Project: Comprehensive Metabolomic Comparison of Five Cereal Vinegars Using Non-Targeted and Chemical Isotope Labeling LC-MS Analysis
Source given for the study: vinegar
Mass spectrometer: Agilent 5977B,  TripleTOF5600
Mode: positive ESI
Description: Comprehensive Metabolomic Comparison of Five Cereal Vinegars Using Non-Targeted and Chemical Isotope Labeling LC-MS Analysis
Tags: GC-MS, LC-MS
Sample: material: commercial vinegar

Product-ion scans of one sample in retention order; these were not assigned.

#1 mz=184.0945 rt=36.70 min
|| ProductMz || norm. int. ||
|| 184.0966 || 100 ||
|| 166.0861 || 12 ||
|| 128.0620 || 5 ||
|| 116.0579 || 7 ||
|| 116.0507 || 15 ||
|| 95.0606 || 9 ||
|| 89.0414 || 17 ||
|| 70.0657 || 19 ||

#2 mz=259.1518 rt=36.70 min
|| ProductMz || norm. int. ||
|| 259.1517 || 100 ||
|| 199.1445 || 27 ||
|| 174.0128 || 35 ||
|| 111.0462 || 5 ||

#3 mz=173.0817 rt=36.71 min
|| ProductMz || norm. int. ||
|| 173.0835 || 100 ||
|| 158.0841 || 13 ||
|| 158.0618 || 13 ||
|| 129.0501 || 11 ||
|| 129.0344 || 9 ||
|| 103.0323 || 48 ||
|| 90.9032 || 10 ||
|| 88.0110 || 9 ||
|| 76.0217 || 35 ||
|| 71.0628 || 42 ||
|| 70.0556 || 12 ||
|| 69.0450 || 16 ||
|| 61.0026 || 12 ||
|| 55.0336 || 7 ||

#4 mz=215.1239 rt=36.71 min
|| ProductMz || norm. int. ||
|| 198.0919 || 8 ||
|| 187.1237 || 100 ||
|| 160.1081 || 43 ||
|| 152.0587 || 7 ||
|| 117.0601 || 16 ||
|| 103.0535 || 17 ||
|| 91.0562 || 4 ||
|| 77.0392 || 20 ||

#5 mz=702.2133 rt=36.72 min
|| ProductMz || norm. int. ||
|| 651.1042 || 7 ||
|| 445.1130 || 39 ||
|| 429.0891 || 78 ||
|| 371.0989 || 89 ||
|| 359.0218 || 6 ||
|| 355.0730 || 100 ||
|| 341.0351 || 7 ||
|| 341.0150 || 60 ||
|| 297.0808 || 9 ||
|| 281.0516 || 55 ||
|| 266.9997 || 51 ||
|| 223.0688 || 19 ||
|| 207.0369 || 10 ||
|| 73.0501 || 8 ||

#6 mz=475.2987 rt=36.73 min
|| ProductMz || norm. int. ||
|| 419.2332 || 11 ||
|| 363.1730 || 100 ||
|| 307.1191 || 18 ||
|| 251.0365 || 17 ||
|| 149.0220 || 6 ||

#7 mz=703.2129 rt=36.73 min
|| ProductMz || norm. int. ||
|| 446.1203 || 100 ||
|| 430.0921 || 72 ||
|| 372.0927 || 88 ||
|| 371.1070 || 35 ||
|| 356.0712 || 83 ||
|| 356.0598 || 35 ||
|| 355.0636 || 60 ||
|| 342.0187 || 40 ||
|| 282.0552 || 44 ||
|| 281.0578 || 79 ||
|| 281.0395 || 51 ||
|| 266.9994 || 47 ||
|| 224.0621 || 48 ||
|| 223.0617 || 30 ||

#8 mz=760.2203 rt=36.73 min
|| ProductMz || norm. int. ||
|| 760.2216 || 100 ||
|| 417.0321 || 13 ||
|| 355.0645 || 8 ||
|| 282.0499 || 24 ||
|| 281.0581 || 31 ||
|| 281.0353 || 16 ||
|| 221.0865 || 22 ||
|| 207.0353 || 3 ||

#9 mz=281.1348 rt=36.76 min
|| ProductMz || norm. int. ||
|| 248.9857 || 51 ||
|| 151.0360 || 20 ||
|| 151.0249 || 100 ||
|| 150.0250 || 30 ||
|| 150.0192 || 20 ||
|| 149.0222 || 99 ||
|| 95.0337 || 8 ||
|| 93.0337 || 31 ||
|| 78.0436 || 7 ||

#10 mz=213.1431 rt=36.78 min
|| ProductMz || norm. int. ||
|| 211.0973 || 53 ||
|| 210.0903 || 11 ||
|| 197.0947 || 75 ||
|| 196.0862 || 100 ||
|| 195.0830 || 17 ||
|| 194.0739 || 11 ||
|| 184.1000 || 17 ||
|| 179.0600 || 6 ||
|| 169.0720 || 12 ||
|| 152.0542 || 8 ||
|| 149.1021 || 7 ||
|| 145.0739 || 6 ||
|| 143.0607 || 9 ||
|| 140.0502 || 9 ||

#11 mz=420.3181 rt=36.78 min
|| ProductMz || norm. int. ||
|| 150.0266 || 92 ||
|| 149.0239 || 100 ||
|| 71.0865 || 12 ||
|| 57.0757 || 5 ||

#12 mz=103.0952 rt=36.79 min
|| ProductMz || norm. int. ||
|| 74.0955 || 19 ||
|| 73.0838 || 4 ||
|| 72.0824 || 12 ||
|| 59.0673 || 13 ||
|| 58.0672 || 100 ||

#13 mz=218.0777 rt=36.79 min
|| ProductMz || norm. int. ||
|| 200.1288 || 100 ||
|| 164.0952 || 3 ||
|| 156.1049 || 22 ||
|| 152.1096 || 5 ||
|| 128.1059 || 8 ||
|| 95.0626 || 4 ||
|| 84.0810 || 24 ||
|| 70.0668 || 5 ||
|| 55.0567 || 4 ||

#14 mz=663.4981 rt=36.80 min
|| ProductMz || norm. int. ||
|| 663.4968 || 100 ||
|| 607.3931 || 20 ||
|| 607.3522 || 5 ||
|| 551.3332 || 12 ||
|| 551.3051 || 5 ||
|| 551.2836 || 3 ||
|| 495.2939 || 2 ||
|| 495.2648 || 30 ||
|| 439.2015 || 15 ||
|| 383.1582 || 4 ||
|| 327.0811 || 8 ||
|| 327.0627 || 4 ||
|| 137.0632 || 3 ||
|| 136.0616 || 22 ||

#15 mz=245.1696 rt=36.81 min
|| ProductMz || norm. int. ||
|| 181.0994 || 58 ||
|| 120.0783 || 24 ||
|| 98.0581 || 11 ||
|| 70.0679 || 100 ||

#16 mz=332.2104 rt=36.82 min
|| ProductMz || norm. int. ||
|| 332.2086 || 100 ||
|| 240.2714 || 49 ||
|| 240.2572 || 8 ||
|| 91.0568 || 60 ||

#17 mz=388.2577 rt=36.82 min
|| ProductMz || norm. int. ||
|| 371.1136 || 7 ||
|| 371.0904 || 9 ||
|| 355.0710 || 99 ||
|| 281.0483 || 29 ||
|| 267.0243 || 5 ||
|| 266.9966 || 100 ||
|| 250.9724 || 38 ||
|| 248.9875 || 17 ||
|| 207.0372 || 5 ||
|| 178.9652 || 3 ||
|| 73.0472 || 18 ||

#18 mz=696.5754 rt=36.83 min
|| ProductMz || norm. int. ||
|| 696.5768 || 100 ||
|| 311.3016 || 3 ||
|| 283.2716 || 30 ||
|| 283.2499 || 17 ||

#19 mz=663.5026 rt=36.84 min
|| ProductMz || norm. int. ||
|| 663.4946 || 100 ||
|| 607.4191 || 14 ||
|| 607.3930 || 47 ||
|| 551.3693 || 2 ||
|| 551.3452 || 7 ||
|| 551.3206 || 27 ||
|| 495.2621 || 53 ||
|| 439.2163 || 8 ||
|| 439.1968 || 25 ||
|| 383.1397 || 19 ||
|| 327.0989 || 3 ||
|| 327.0830 || 3 ||
|| 327.0647 || 7 ||
|| 136.0609 || 14 ||

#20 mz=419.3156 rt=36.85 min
|| ProductMz || norm. int. ||
|| 149.0284 || 15 ||
|| 149.0206 || 100 ||
|| 121.0225 || 9 ||
|| 71.0860 || 25 ||
|| 57.0676 || 15 ||

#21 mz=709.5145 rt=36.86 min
|| ProductMz || norm. int. ||
|| 709.5233 || 17 ||
|| 664.4518 || 100 ||
|| 608.3937 || 63 ||
|| 607.3828 || 17 ||
|| 552.3414 || 10 ||
|| 552.3199 || 17 ||
|| 551.3496 || 6 ||
|| 551.3212 || 20 ||
|| 496.2670 || 39 ||
|| 495.2670 || 30 ||
|| 440.2122 || 12 ||
|| 439.1949 || 10 ||
|| 384.1343 || 8 ||
|| 327.0759 || 8 ||

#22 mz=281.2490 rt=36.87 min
|| ProductMz || norm. int. ||
|| 203.0526 || 100 ||
|| 202.0527 || 87 ||
|| 151.0296 || 97 ||
|| 150.0202 || 21 ||
|| 149.0230 || 70 ||
|| 80.9489 || 8 ||
|| 77.0388 || 38 ||
|| 66.0407 || 7 ||
|| 65.0462 || 14 ||

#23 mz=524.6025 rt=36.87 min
|| ProductMz || norm. int. ||
|| 524.6051 || 100 ||
|| 286.3164 || 4 ||

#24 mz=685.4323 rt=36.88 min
|| ProductMz || norm. int. ||
|| 430.0929 || 100 ||
|| 429.1048 || 18 ||
|| 356.0723 || 24 ||
|| 342.0078 || 92 ||
|| 341.0305 || 42 ||
|| 341.0154 || 67 ||
|| 281.0508 || 18 ||
|| 267.9918 || 25 ||
|| 266.9973 || 56 ||
|| 222.0830 || 26 ||
|| 221.0871 || 38 ||
|| 208.0384 || 23 ||
|| 207.0347 || 23 ||
|| 73.0476 || 17 ||

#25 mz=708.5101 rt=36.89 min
|| ProductMz || norm. int. ||
|| 708.5071 || 45 ||
|| 663.4551 || 100 ||
|| 607.4352 || 8 ||
|| 607.4135 || 10 ||
|| 607.3808 || 40 ||
|| 551.3229 || 45 ||
|| 495.2659 || 56 ||
|| 439.1981 || 16 ||
|| 383.1341 || 11 ||
|| 327.0813 || 8 ||

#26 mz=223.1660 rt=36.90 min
|| ProductMz || norm. int. ||
|| 207.0285 || 100 ||
|| 193.1117 || 7 ||
|| 191.0008 || 96 ||
|| 149.0246 || 55 ||
|| 73.0495 || 4 ||

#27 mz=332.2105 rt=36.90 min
|| ProductMz || norm. int. ||
|| 332.2101 || 100 ||
|| 240.2773 || 67 ||
|| 98.9882 || 5 ||
|| 91.0567 || 79 ||
|| 75.0416 || 37 ||

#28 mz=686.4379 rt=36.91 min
|| ProductMz || norm. int. ||
|| 686.4350 || 100 ||
|| 431.1002 || 24 ||
|| 429.0987 || 10 ||
|| 357.0653 || 9 ||
|| 355.0696 || 6 ||
|| 343.0266 || 9 ||
|| 343.0104 || 14 ||
|| 342.0254 || 15 ||
|| 341.0168 || 20 ||
|| 281.0439 || 13 ||
|| 267.9966 || 14 ||
|| 223.0875 || 6 ||
|| 209.0355 || 10 ||
|| 207.0301 || 6 ||

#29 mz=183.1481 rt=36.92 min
|| ProductMz || norm. int. ||
|| 168.0710 || 100 ||
|| 154.0673 || 28 ||
|| 152.0494 || 14 ||
|| 142.0682 || 27 ||
|| 141.0598 || 20 ||
|| 141.0481 || 20 ||
|| 140.0501 || 51 ||
|| 115.0531 || 92 ||
|| 114.0435 || 18 ||
|| 98.9840 || 65 ||
|| 89.0402 || 35 ||
|| 80.9726 || 44 ||
|| 63.0254 || 23 ||
|| 56.9489 || 35 ||

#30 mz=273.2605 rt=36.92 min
|| ProductMz || norm. int. ||
|| 255.2361 || 100 ||

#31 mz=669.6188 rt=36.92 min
|| ProductMz || norm. int. ||
|| 312.3014 || 91 ||
|| 311.2977 || 73 ||
|| 284.2626 || 100 ||
|| 283.2489 || 9 ||
|| 254.8259 || 8 ||

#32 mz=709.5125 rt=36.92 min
|| ProductMz || norm. int. ||
|| 709.5192 || 50 ||
|| 664.4756 || 35 ||
|| 664.4472 || 100 ||
|| 663.4335 || 8 ||
|| 608.3867 || 53 ||
|| 552.3348 || 50 ||
|| 551.3226 || 13 ||
|| 496.2615 || 45 ||
|| 495.2886 || 9 ||
|| 495.2619 || 17 ||
|| 440.2093 || 14 ||
|| 439.2072 || 10 ||
|| 384.1513 || 10 ||
|| 383.1443 || 8 ||

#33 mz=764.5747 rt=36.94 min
|| ProductMz || norm. int. ||
|| 764.5745 || 100 ||
|| 550.5909 || 12 ||
|| 164.9223 || 9 ||
|| 102.1289 || 84 ||
|| 59.0600 || 4 ||

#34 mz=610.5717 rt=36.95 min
|| ProductMz || norm. int. ||
|| 415.0531 || 9 ||
|| 415.0280 || 12 ||
|| 400.9725 || 33 ||
|| 356.0719 || 7 ||
|| 355.0678 || 100 ||
|| 326.9820 || 5 ||
|| 326.9647 || 10 ||
|| 283.2667 || 6 ||
|| 281.0530 || 22 ||
|| 268.0022 || 9 ||
|| 266.9952 || 36 ||
|| 250.9646 || 6 ||
|| 221.0861 || 34 ||
|| 73.0488 || 5 ||

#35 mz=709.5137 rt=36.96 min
|| ProductMz || norm. int. ||
|| 709.5112 || 55 ||
|| 664.4534 || 100 ||
|| 663.4742 || 5 ||
|| 608.3900 || 53 ||
|| 607.3919 || 10 ||
|| 552.3326 || 38 ||
|| 551.3257 || 9 ||
|| 496.2682 || 46 ||
|| 495.2636 || 17 ||
|| 440.2162 || 8 ||
|| 440.1932 || 8 ||
|| 439.2126 || 5 ||
|| 439.1940 || 11 ||
|| 383.1315 || 6 ||

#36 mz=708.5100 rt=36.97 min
|| ProductMz || norm. int. ||
|| 708.5100 || 49 ||
|| 663.4482 || 100 ||
|| 607.3871 || 58 ||
|| 551.3220 || 62 ||
|| 495.2625 || 71 ||
|| 439.2056 || 34 ||
|| 383.1393 || 17 ||
|| 327.0781 || 7 ||

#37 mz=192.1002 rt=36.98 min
|| ProductMz || norm. int. ||
|| 162.0356 || 100 ||
|| 119.0475 || 26 ||
|| 91.0550 || 35 ||
|| 81.9936 || 5 ||
|| 65.0440 || 10 ||

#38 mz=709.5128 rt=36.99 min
|| ProductMz || norm. int. ||
|| 709.5153 || 47 ||
|| 664.4561 || 100 ||
|| 663.4623 || 4 ||
|| 608.3921 || 48 ||
|| 607.3962 || 7 ||
|| 552.3304 || 39 ||
|| 551.3242 || 11 ||
|| 496.2678 || 48 ||
|| 495.2669 || 19 ||
|| 440.2092 || 14 ||
|| 439.2003 || 9 ||
|| 384.1433 || 6 ||
|| 383.1418 || 4 ||

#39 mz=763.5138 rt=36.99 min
|| ProductMz || norm. int. ||
|| 727.4742 || 100 ||
|| 664.4510 || 38 ||
|| 392.8493 || 15 ||
|| 344.0213 || 41 ||
|| 101.0733 || 50 ||
|| 60.0482 || 23 ||

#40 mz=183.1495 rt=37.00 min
|| ProductMz || norm. int. ||
|| 168.0755 || 36 ||
|| 167.0578 || 30 ||
|| 142.0606 || 16 ||
|| 141.0570 || 57 ||
|| 128.0547 || 26 ||
|| 123.0892 || 20 ||
|| 115.0554 || 100 ||
|| 98.9844 || 59 ||
|| 96.9459 || 36 ||
|| 89.0410 || 26 ||
|| 80.9720 || 29 ||
|| 67.9367 || 40 ||
|| 63.0281 || 15 ||
|| 62.9665 || 18 ||

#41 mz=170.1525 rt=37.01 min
|| ProductMz || norm. int. ||
|| 134.0630 || 67 ||
|| 123.0643 || 34 ||
|| 122.0581 || 17 ||
|| 115.0564 || 33 ||
|| 93.0587 || 100 ||
|| 92.0539 || 11 ||
|| 77.0377 || 27 ||
|| 71.0514 || 19 ||
|| 65.0446 || 19 ||
|| 65.0396 || 9 ||
|| 63.0254 || 6 ||
|| 55.9369 || 23 ||

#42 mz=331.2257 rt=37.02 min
|| ProductMz || norm. int. ||
|| 331.2247 || 100 ||
|| 98.9885 || 10 ||

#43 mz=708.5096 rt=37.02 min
|| ProductMz || norm. int. ||
|| 708.5140 || 48 ||
|| 663.4528 || 100 ||
|| 607.3879 || 62 ||
|| 551.3272 || 53 ||
|| 495.2643 || 70 ||
|| 439.1971 || 32 ||
|| 383.1375 || 13 ||
|| 327.0771 || 7 ||

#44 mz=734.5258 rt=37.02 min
|| ProductMz || norm. int. ||
|| 734.5182 || 80 ||
|| 495.2728 || 22 ||
|| 383.1415 || 29 ||
|| 72.0830 || 100 ||

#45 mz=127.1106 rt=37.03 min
|| ProductMz || norm. int. ||
|| 109.0482 || 36 ||
|| 100.9588 || 10 ||
|| 98.9606 || 15 ||
|| 69.0435 || 4 ||
|| 59.9336 || 100 ||
|| 57.9429 || 17 ||
|| 57.9364 || 19 ||

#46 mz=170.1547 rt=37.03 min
|| ProductMz || norm. int. ||
|| 152.0679 || 21 ||
|| 134.0647 || 50 ||
|| 128.0869 || 13 ||
|| 128.0573 || 20 ||
|| 116.0635 || 37 ||
|| 106.0679 || 18 ||
|| 96.0443 || 23 ||
|| 93.0580 || 100 ||
|| 92.0472 || 14 ||
|| 84.0827 || 21 ||
|| 80.0528 || 47 ||
|| 77.0334 || 5 ||
|| 66.0505 || 38 ||
|| 65.0383 || 9 ||

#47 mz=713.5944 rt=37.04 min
|| ProductMz || norm. int. ||
|| 454.3609 || 100 ||

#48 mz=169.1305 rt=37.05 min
|| ProductMz || norm. int. ||
|| 140.0495 || 54 ||
|| 115.0554 || 100 ||
|| 89.0401 || 10 ||

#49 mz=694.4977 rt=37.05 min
|| ProductMz || norm. int. ||
|| 663.4615 || 95 ||
|| 607.3857 || 81 ||
|| 551.3116 || 48 ||
|| 495.2853 || 9 ||
|| 495.2520 || 100 ||
|| 439.1987 || 21 ||
|| 383.1387 || 12 ||
|| 311.2980 || 65 ||
|| 57.0757 || 3 ||

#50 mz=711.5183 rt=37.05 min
|| ProductMz || norm. int. ||
|| 711.5187 || 25 ||
|| 666.4678 || 100 ||
|| 666.4238 || 16 ||
|| 610.4033 || 39 ||
|| 609.4226 || 31 ||
|| 609.3930 || 10 ||
|| 554.3273 || 22 ||
|| 498.2947 || 14 ||
|| 497.2946 || 26 ||
|| 497.2711 || 14 ||
|| 497.2518 || 23 ||
|| 442.2179 || 29 ||
|| 441.2029 || 13 ||
|| 385.1376 || 29 ||

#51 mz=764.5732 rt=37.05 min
|| ProductMz || norm. int. ||
|| 764.5793 || 77 ||
|| 663.4783 || 54 ||
|| 663.4361 || 27 ||
|| 102.1290 || 100 ||
|| 101.0730 || 8 ||

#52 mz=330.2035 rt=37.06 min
|| ProductMz || norm. int. ||
|| 165.1100 || 14 ||
|| 124.0800 || 100 ||
|| 98.9822 || 56 ||

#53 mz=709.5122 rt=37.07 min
|| ProductMz || norm. int. ||
|| 709.5099 || 58 ||
|| 664.4561 || 100 ||
|| 663.4470 || 9 ||
|| 608.3933 || 57 ||
|| 607.3911 || 10 ||
|| 552.3295 || 39 ||
|| 551.3278 || 17 ||
|| 496.2694 || 47 ||
|| 495.2615 || 27 ||
|| 440.1996 || 17 ||
|| 439.2043 || 11 ||
|| 384.1471 || 6 ||
|| 383.1473 || 3 ||
|| 327.0782 || 5 ||

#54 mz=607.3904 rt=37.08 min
|| ProductMz || norm. int. ||
|| 551.3376 || 96 ||
|| 551.3013 || 26 ||
|| 495.2598 || 100 ||
|| 439.2059 || 97 ||
|| 383.1426 || 38 ||
|| 327.0925 || 33 ||
|| 327.0639 || 5 ||

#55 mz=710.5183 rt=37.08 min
|| ProductMz || norm. int. ||
|| 710.5151 || 48 ||
|| 665.4549 || 100 ||
|| 664.4493 || 10 ||
|| 609.3992 || 29 ||
|| 608.3920 || 15 ||
|| 553.3451 || 12 ||
|| 553.3200 || 13 ||
|| 552.3393 || 13 ||
|| 497.2708 || 30 ||
|| 496.2793 || 20 ||
|| 495.2602 || 9 ||
|| 441.2091 || 10 ||
|| 440.2123 || 12 ||
|| 384.1394 || 12 ||

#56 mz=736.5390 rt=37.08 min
|| ProductMz || norm. int. ||
|| 736.5286 || 100 ||
|| 663.4447 || 4 ||
|| 495.2642 || 21 ||
|| 74.0969 || 6 ||

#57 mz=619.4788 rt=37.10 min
|| ProductMz || norm. int. ||
|| 619.4696 || 100 ||
|| 284.2750 || 18 ||
|| 82.9497 || 5 ||

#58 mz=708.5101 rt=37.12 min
|| ProductMz || norm. int. ||
|| 708.5126 || 52 ||
|| 663.4505 || 100 ||
|| 607.3897 || 66 ||
|| 551.3271 || 59 ||
|| 495.2681 || 74 ||
|| 439.2055 || 31 ||
|| 383.1405 || 14 ||
|| 327.0823 || 6 ||

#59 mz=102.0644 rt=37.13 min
|| ProductMz || norm. int. ||
|| 74.0965 || 17 ||
|| 72.0824 || 12 ||
|| 58.0677 || 100 ||
|| 57.8906 || 5 ||

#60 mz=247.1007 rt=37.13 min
|| ProductMz || norm. int. ||
|| 189.1153 || 9 ||
|| 148.0900 || 19 ||
|| 148.0813 || 6 ||
|| 124.0855 || 100 ||
|| 83.0612 || 10 ||
|| 66.0351 || 12 ||

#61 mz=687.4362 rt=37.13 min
|| ProductMz || norm. int. ||
|| 687.4351 || 100 ||
|| 432.0903 || 12 ||
|| 358.0770 || 3 ||
|| 356.0676 || 5 ||
|| 344.0002 || 6 ||
|| 281.0422 || 3 ||
|| 267.9921 || 4 ||
|| 209.0220 || 2 ||
|| 73.0497 || 1 ||

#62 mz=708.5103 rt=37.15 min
|| ProductMz || norm. int. ||
|| 708.5047 || 49 ||
|| 663.4539 || 100 ||
|| 607.3907 || 64 ||
|| 551.3288 || 54 ||
|| 495.2652 || 77 ||
|| 439.2078 || 26 ||
|| 383.1354 || 14 ||
|| 327.0731 || 7 ||

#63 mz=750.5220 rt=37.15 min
|| ProductMz || norm. int. ||
|| 663.4355 || 70 ||
|| 607.4083 || 33 ||
|| 607.3869 || 100 ||
|| 551.3394 || 16 ||
|| 495.2817 || 83 ||
|| 495.2614 || 30 ||
|| 495.2394 || 30 ||
|| 88.0753 || 19 ||
|| 87.0518 || 19 ||

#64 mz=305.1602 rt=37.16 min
|| ProductMz || norm. int. ||
|| 213.2419 || 91 ||
|| 212.2413 || 100 ||
|| 92.0609 || 18 ||
|| 91.0541 || 57 ||

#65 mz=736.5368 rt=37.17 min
|| ProductMz || norm. int. ||
|| 736.5340 || 100 ||
|| 663.4938 || 8 ||
|| 663.4649 || 23 ||
|| 663.4357 || 17 ||
|| 607.3562 || 8 ||
|| 495.2583 || 15 ||
|| 495.2269 || 7 ||
|| 439.2025 || 14 ||
|| 439.1848 || 3 ||
|| 383.1362 || 3 ||
|| 74.0976 || 36 ||

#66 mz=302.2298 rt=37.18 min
|| ProductMz || norm. int. ||
|| 284.2895 || 100 ||
|| 258.2710 || 15 ||
|| 142.1221 || 22 ||
|| 88.0744 || 39 ||
|| 71.0842 || 15 ||
|| 67.0551 || 22 ||
|| 57.0715 || 45 ||

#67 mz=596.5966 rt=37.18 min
|| ProductMz || norm. int. ||
|| 596.5933 || 100 ||
|| 594.7092 || 2 ||
|| 340.3669 || 2 ||
|| 330.3359 || 1 ||
|| 312.3293 || 16 ||
|| 312.3106 || 7 ||
|| 311.2942 || 14 ||
|| 311.2787 || 2 ||
|| 283.2672 || 5 ||
|| 88.0720 || 1 ||
|| 82.9439 || 1 ||
|| 80.9484 || 1 ||

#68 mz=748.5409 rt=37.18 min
|| ProductMz || norm. int. ||
|| 86.0978 || 100 ||

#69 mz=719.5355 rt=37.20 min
|| ProductMz || norm. int. ||
|| 551.5117 || 100 ||

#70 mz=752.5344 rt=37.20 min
|| ProductMz || norm. int. ||
|| 664.4412 || 34 ||
|| 663.4656 || 100 ||
|| 663.4418 || 37 ||
|| 551.3371 || 30 ||
|| 551.3029 || 5 ||
|| 495.2558 || 38 ||
|| 440.2042 || 5 ||
|| 439.1906 || 9 ||
|| 90.0894 || 5 ||

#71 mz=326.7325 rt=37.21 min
|| ProductMz || norm. int. ||
|| 233.0430 || 6 ||
|| 215.0231 || 23 ||
|| 153.0674 || 19 ||
|| 152.0645 || 22 ||
|| 98.9867 || 100 ||
|| 95.0489 || 11 ||
|| 80.9737 || 14 ||
|| 80.9452 || 10 ||

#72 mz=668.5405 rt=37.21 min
|| ProductMz || norm. int. ||
|| 311.3152 || 4 ||
|| 311.2880 || 65 ||
|| 283.2675 || 100 ||
|| 255.2372 || 23 ||

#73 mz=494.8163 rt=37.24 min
|| ProductMz || norm. int. ||
|| 453.7905 || 22 ||
|| 363.7797 || 10 ||
|| 318.7836 || 100 ||
|| 274.8006 || 51 ||
|| 215.7812 || 30 ||
|| 174.0119 || 60 ||
|| 80.9455 || 11 ||

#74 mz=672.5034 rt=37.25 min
|| ProductMz || norm. int. ||
|| 672.5020 || 100 ||
|| 637.4796 || 46 ||
|| 509.4738 || 51 ||
|| 509.4512 || 97 ||
|| 500.3657 || 41 ||
|| 427.2920 || 89 ||
|| 413.2957 || 28 ||
|| 413.2756 || 9 ||
|| 309.2682 || 64 ||
|| 285.2465 || 31 ||
|| 227.1253 || 27 ||
|| 185.0807 || 46 ||
|| 101.0594 || 18 ||
|| 80.9490 || 4 ||

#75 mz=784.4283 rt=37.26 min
|| ProductMz || norm. int. ||
|| 726.4651 || 62 ||
|| 668.5132 || 30 ||
|| 666.5437 || 59 ||
|| 606.5363 || 38 ||
|| 548.6310 || 45 ||
|| 548.6028 || 45 ||
|| 434.7085 || 48 ||
|| 386.6875 || 30 ||
|| 376.7313 || 30 ||
|| 316.7769 || 27 ||
|| 258.8146 || 77 ||
|| 256.8186 || 100 ||
|| 255.9866 || 24 ||
|| 174.0168 || 30 ||

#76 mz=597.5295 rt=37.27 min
|| ProductMz || norm. int. ||
|| 352.3317 || 18 ||
|| 313.3431 || 33 ||
|| 312.3396 || 100 ||
|| 312.3041 || 50 ||
|| 312.2853 || 50 ||

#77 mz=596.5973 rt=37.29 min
|| ProductMz || norm. int. ||
|| 596.5974 || 100 ||
|| 340.3654 || 3 ||
|| 340.3505 || 2 ||
|| 330.3427 || 3 ||
|| 312.3330 || 17 ||
|| 312.3084 || 2 ||
|| 311.2929 || 16 ||
|| 311.2749 || 3 ||
|| 283.2669 || 6 ||
|| 151.1468 || 1 ||

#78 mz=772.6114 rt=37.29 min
|| ProductMz || norm. int. ||
|| 772.6072 || 100 ||
|| 755.5562 || 37 ||
|| 221.0884 || 3 ||

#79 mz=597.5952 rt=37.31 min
|| ProductMz || norm. int. ||
|| 313.3333 || 40 ||
|| 312.3061 || 30 ||
|| 312.2849 || 20 ||
|| 311.3018 || 100 ||
|| 311.2776 || 30 ||

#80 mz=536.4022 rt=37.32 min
|| ProductMz || norm. int. ||
|| 536.4063 || 7 ||
|| 519.1318 || 9 ||
|| 503.0917 || 22 ||
|| 415.0366 || 32 ||
|| 341.0211 || 18 ||
|| 326.9609 || 23 ||
|| 281.0515 || 100 ||
|| 265.0199 || 16 ||
|| 248.9866 || 10 ||
|| 223.0642 || 6 ||
|| 221.0823 || 7 ||
|| 149.0465 || 5 ||
|| 147.0665 || 21 ||
|| 73.0507 || 7 ||

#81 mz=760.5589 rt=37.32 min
|| ProductMz || norm. int. ||
|| 760.5657 || 45 ||
|| 441.3020 || 54 ||
|| 431.0731 || 13 ||
|| 429.0917 || 13 ||
|| 341.0161 || 24 ||
|| 296.1121 || 22 ||
|| 283.0488 || 100 ||
|| 281.0471 || 43 ||
|| 147.0637 || 16 ||

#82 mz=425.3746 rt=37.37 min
|| ProductMz || norm. int. ||
|| 365.2083 || 100 ||
|| 365.1781 || 25 ||

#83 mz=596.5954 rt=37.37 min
|| ProductMz || norm. int. ||
|| 596.5894 || 100 ||
|| 358.3708 || 4 ||
|| 340.3723 || 2 ||
|| 340.3519 || 3 ||
|| 330.3441 || 2 ||
|| 330.3253 || 3 ||
|| 312.3286 || 25 ||
|| 311.3090 || 4 ||
|| 311.2897 || 16 ||
|| 283.2769 || 2 ||
|| 283.2598 || 6 ||
|| 88.0772 || 1 ||

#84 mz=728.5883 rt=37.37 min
|| ProductMz || norm. int. ||
|| 728.5836 || 100 ||
|| 726.2756 || 3 ||
|| 711.5745 || 25 ||
|| 711.5410 || 11 ||
|| 565.5059 || 18 ||
|| 551.4824 || 4 ||
|| 469.3443 || 2 ||
|| 455.3236 || 4 ||
|| 313.2882 || 2 ||
|| 289.9302 || 4 ||
|| 177.1135 || 5 ||
|| 133.0926 || 7 ||
|| 89.0577 || 3 ||
|| 87.0458 || 1 ||

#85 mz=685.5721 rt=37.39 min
|| ProductMz || norm. int. ||
|| 685.5734 || 64 ||
|| 668.5197 || 40 ||
|| 431.0871 || 28 ||
|| 430.0999 || 100 ||
|| 429.0899 || 87 ||
|| 356.0947 || 7 ||
|| 356.0667 || 11 ||
|| 355.0728 || 29 ||
|| 342.0215 || 80 ||
|| 341.0256 || 80 ||
|| 267.9946 || 13 ||
|| 266.9964 || 20 ||
|| 221.0839 || 34 ||
|| 147.0671 || 9 ||

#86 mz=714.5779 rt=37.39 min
|| ProductMz || norm. int. ||
|| 551.5063 || 37 ||
|| 523.4608 || 73 ||
|| 441.3036 || 100 ||
|| 196.8690 || 45 ||

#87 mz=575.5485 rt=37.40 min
|| ProductMz || norm. int. ||
|| 575.5438 || 100 ||
|| 558.5123 || 15 ||
|| 282.2762 || 78 ||
|| 265.2463 || 16 ||
|| 97.0989 || 3 ||

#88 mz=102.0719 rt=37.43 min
|| ProductMz || norm. int. ||
|| 74.0956 || 12 ||
|| 72.0821 || 8 ||
|| 58.0675 || 100 ||
|| 57.8931 || 5 ||

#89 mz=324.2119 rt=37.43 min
|| ProductMz || norm. int. ||
|| 324.2092 || 11 ||
|| 279.0931 || 100 ||
|| 201.0457 || 65 ||
|| 195.0789 || 5 ||
|| 171.0313 || 13 ||
|| 149.0168 || 7 ||

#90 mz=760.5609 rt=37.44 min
|| ProductMz || norm. int. ||
|| 546.6180 || 7 ||
|| 505.1077 || 21 ||
|| 357.0750 || 12 ||
|| 341.0149 || 34 ||
|| 327.9426 || 17 ||
|| 281.0492 || 100 ||
|| 221.0917 || 35 ||
|| 80.9458 || 6 ||

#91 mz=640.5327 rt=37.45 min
|| ProductMz || norm. int. ||
|| 640.5410 || 100 ||
|| 623.5124 || 14 ||
|| 623.4777 || 21 ||
|| 283.2457 || 6 ||
